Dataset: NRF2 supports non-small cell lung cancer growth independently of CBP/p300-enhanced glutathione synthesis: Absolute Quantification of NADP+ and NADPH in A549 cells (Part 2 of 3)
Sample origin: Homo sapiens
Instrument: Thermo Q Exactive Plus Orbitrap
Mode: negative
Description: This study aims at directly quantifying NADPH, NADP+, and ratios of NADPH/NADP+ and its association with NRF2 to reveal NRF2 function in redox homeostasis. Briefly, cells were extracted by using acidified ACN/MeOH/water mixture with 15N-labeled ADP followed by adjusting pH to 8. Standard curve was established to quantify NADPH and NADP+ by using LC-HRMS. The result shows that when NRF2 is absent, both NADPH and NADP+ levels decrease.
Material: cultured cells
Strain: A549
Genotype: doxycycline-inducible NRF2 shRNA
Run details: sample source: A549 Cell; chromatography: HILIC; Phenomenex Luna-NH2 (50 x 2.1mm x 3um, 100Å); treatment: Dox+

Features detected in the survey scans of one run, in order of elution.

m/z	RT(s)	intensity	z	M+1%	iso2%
411.992	49	8.6e4	-	-	-
65.016	49	8.2e4	-	-	-
333.008	49	7.2e4	-	-	-
61.989	49	1.2e6	-	-	-
412.946	49	1.1e5	-	-	-
216.989	49	1.0e5	-	-	-
486.961	49	8.3e4	-	-	-
93.035	49	8.1e4	-	-	-
371.039	49	7.5e4	-	-	-
427.965	49	7.2e4	-	-	-
503.006	49	7.0e4	-	-	-
305.082	49	3.1e5	-	-	-
502.948	49	9.7e4	-	-	-
117.002	50	9.0e4	-	-	-
164.039	50	8.0e4	-	-	-
280.945	50	6.4e4	-	-	-
172.078	50	1.4e5	-	-	-
61.989	50	1.5e6	-	-	-
385.002	50	7.0e4	-	-	-
233.155	50	6.1e4	-	-	-
591.972	51	6.5e4	-	-	-
158.072	51	6.4e4	-	-	-
223.035	51	9.8e4	-	-	-
592.926	51	7.9e4	-	-	-
552.037	51	6.3e4	-	-	-
152.003	52	2.0e5	-	-	-
365.267	52	7.3e4	-	-	-
704.919	52	6.2e4	-	-	-
216.992	52	2.9e5	-	-	-
156.984	52	2.6e5	-	-	-
126.997	52	1.5e5	-	-	-
316.978	52	9.6e4	-	-	-
365.032	52	8.8e4	-	-	-
428.022	52	8.2e4	-	-	-
124.004	52	7.2e4	-	-	-
383.015	52	7.1e4	-	-	-
236.166	52	6.9e4	-	-	-
71.018	52	6.9e4	-	-	-
172.081	52	4.4e5	-	-	-
280.985	52	1.4e5	-	-	-
202.026	52	1.2e5	-	-	-
200.129	52	9.4e4	-	-	-
606.999	52	6.4e4	-	-	-
434.948	53	1.3e5	-	-	-
540.913	53	1.2e5	-	-	-
227.139	53	8.1e4	-	-	-
225.100	53	1.2e5	-	-	-
287.987	53	8.3e4	-	-	-
168.078	53	7.7e4	-	-	-
99.007	53	1.4e6	-	-	-
548.957	53	9.5e4	-	-	-
337.237	53	9.2e4	-	-	-
60.020	53	8.7e4	-	-	-
178.985	53	8.4e4	-	-	-
174.989	53	6.3e4	-	-	-
94.981	53	6.9e5	-	-	-
360.933	53	3.4e5	-	-	-
223.032	53	2.5e5	-	-	-
108.007	53	1.6e5	-	-	-
126.997	53	1.4e5	-	-	-
325.185	53	1.2e5	-	-	-
354.016	53	9.1e4	-	-	-
201.026	54	9.0e5	-	-	-
268.117	54	2.6e5	-	-	-
256.966	54	1.3e5	-	-	-
82.954	54	1.2e5	-	-	-
140.990	54	8.7e4	-	-	-
398.981	54	7.9e4	-	-	-
479.990	54	1.1e5	-	-	-
486.975	54	8.2e4	-	-	-
187.010	54	6.5e4	-	-	-
646.935	54	6.1e4	-	-	-
124.002	54	1.1e6	-	-	-
172.081	54	4.3e5	-	-	-
172.081	54	4.3e5	-	-	-
311.169	54	1.4e5	-	-	-
126.997	54	1.4e5	-	-	-
538.999	54	1.0e5	-	-	-
516.951	54	9.8e4	-	-	-
352.945	54	8.3e4	-	-	-
477.287	54	6.7e4	-	-	-
262.955	55	7.9e5	-	-	-
141.005	55	2.8e5	-	-	-
442.936	55	2.7e5	-	-	-
218.964	55	2.3e5	-	-	-
272.013	55	1.6e5	-	-	-
482.928	55	1.3e5	-	-	-
216.989	55	1.1e5	-	-	-
458.909	55	9.2e4	-	-	-
568.982	55	8.9e4	-	-	-
297.153	55	8.8e4	-	-	-
246.981	55	6.6e5	-	-	-
208.096	55	2.8e5	-	-	-
279.990	55	1.2e5	-	-	-
199.171	55	1.0e5	-	-	-
64.007	55	6.4e4	-	-	-
158.995	55	3.0e5	-	-	-
254.091	55	1.4e5	-	-	-
346.917	55	7.7e4	-	-	-
344.958	56	5.8e5	1	13	-
141.012	56	1.7e6	-	-	-
135.971	56	5.2e5	-	-	-
87.009	56	4.0e5	-	-	-
156.998	56	2.6e5	-	-	-
421.002	56	2.1e5	-	-	-
143.991	56	1.6e5	-	-	-
224.120	56	1.1e5	-	-	-
318.922	56	1.1e5	-	-	-
172.101	56	9.2e4	-	-	-
215.138	56	6.0e5	-	-	-
177.023	56	1.6e5	-	-	-
412.958	56	1.1e5	-	-	-
61.020	56	1.1e5	-	-	-
397.987	56	1.0e5	-	-	-
510.923	56	9.8e4	-	-	-
169.012	56	9.4e4	-	-	-
444.951	56	9.2e4	-	-	-
428.920	56	7.8e4	-	-	-
452.951	56	6.6e4	-	-	-
682.928	56	6.6e4	-	-	-
196.037	57	1.1e6	-	-	-
197.029	57	7.1e5	1	8	-
196.984	57	5.1e5	-	-	-
294.961	57	4.6e5	-	-	-
235.182	57	4.4e5	1	18	-
217.014	57	2.9e5	-	-	-
315.983	57	1.1e5	-	-	-
474.941	57	1.1e5	-	-	-
330.943	57	1.0e5	-	-	-
362.948	57	9.8e4	-	-	-
214.145	57	8.3e4	-	-	-
494.962	57	1.6e5	-	-	-
235.084	57	1.6e5	-	-	-
90.972	57	6.4e4	-	-	-
71.018	57	6.2e4	-	-	-
138.988	57	1.3e5	-	-	-
666.955	57	6.5e4	-	-	-
131.062	57	1.5e5	-	-	-
253.075	57	1.1e5	-	-	-
158.072	57	1.1e5	-	-	-
154.038	57	1.0e5	-	-	-
491.303	57	9.6e4	-	-	-
264.954	57	9.4e4	-	-	-
117.002	57	8.8e4	-	-	-
392.938	57	8.1e4	-	-	-
177.964	57	7.7e4	-	-	-
219.999	57	6.8e4	-	-	-
216.142	57	6.6e4	-	-	-
172.098	58	2.0e5	-	-	-
553.340	58	1.3e5	-	-	-
145.077	58	9.6e4	-	-	-
96.960	58	7.1e4	-	-	-
76.970	58	3.1e5	-	-	-
187.107	58	2.2e5	-	-	-
541.340	58	1.7e5	-	-	-
197.038	58	1.4e5	-	-	-
233.979	58	9.0e4	-	-	-
525.344	58	7.7e4	-	-	-
569.335	58	7.7e4	-	-	-
583.350	58	6.9e4	-	-	-
475.307	58	6.6e4	-	-	-
557.334	58	6.2e4	-	-	-
156.945	58	3.5e5	-	-	-
278.929	58	3.1e5	-	-	-
374.993	58	3.0e5	-	-	-
268.182	58	2.8e5	-	-	-
176.929	58	1.7e5	-	-	-
105.046	58	1.5e5	-	-	-
518.980	58	1.1e5	-	-	-
253.021	58	1.1e5	-	-	-
232.966	58	1.1e5	-	-	-
224.993	58	9.8e4	-	-	-
78.966	58	9.5e4	-	-	-
129.046	58	8.4e4	-	-	-
211.065	58	8.2e4	-	-	-
468.286	58	7.8e4	-	-	-
300.107	58	7.8e4	-	-	-
265.075	58	7.0e4	-	-	-
555.318	58	7.0e4	-	-	-
182.046	58	6.6e4	-	-	-
285.047	58	6.3e4	-	-	-
141.013	59	1.3e6	-	-	-
136.937	59	3.9e5	-	-	-
173.958	59	3.7e5	-	-	-
277.036	59	1.2e5	-	-	-
234.976	59	9.4e4	-	-	-
385.009	59	7.4e4	-	-	-
365.267	59	7.0e4	-	-	-
567.355	59	6.3e4	-	-	-
255.233	59	1.2e6	1	18	-
90.028	59	7.2e5	-	-	-
232.979	59	7.1e5	-	-	-
155.947	59	5.6e5	1	15	-
174.954	59	3.4e5	-	-	-
157.065	59	1.5e5	-	-	-
315.112	59	1.2e5	-	-	-
272.970	59	8.0e4	-	-	-
168.103	59	6.1e4	-	-	-
283.264	59	1.2e6	1	21	-
226.135	59	3.8e5	-	-	-
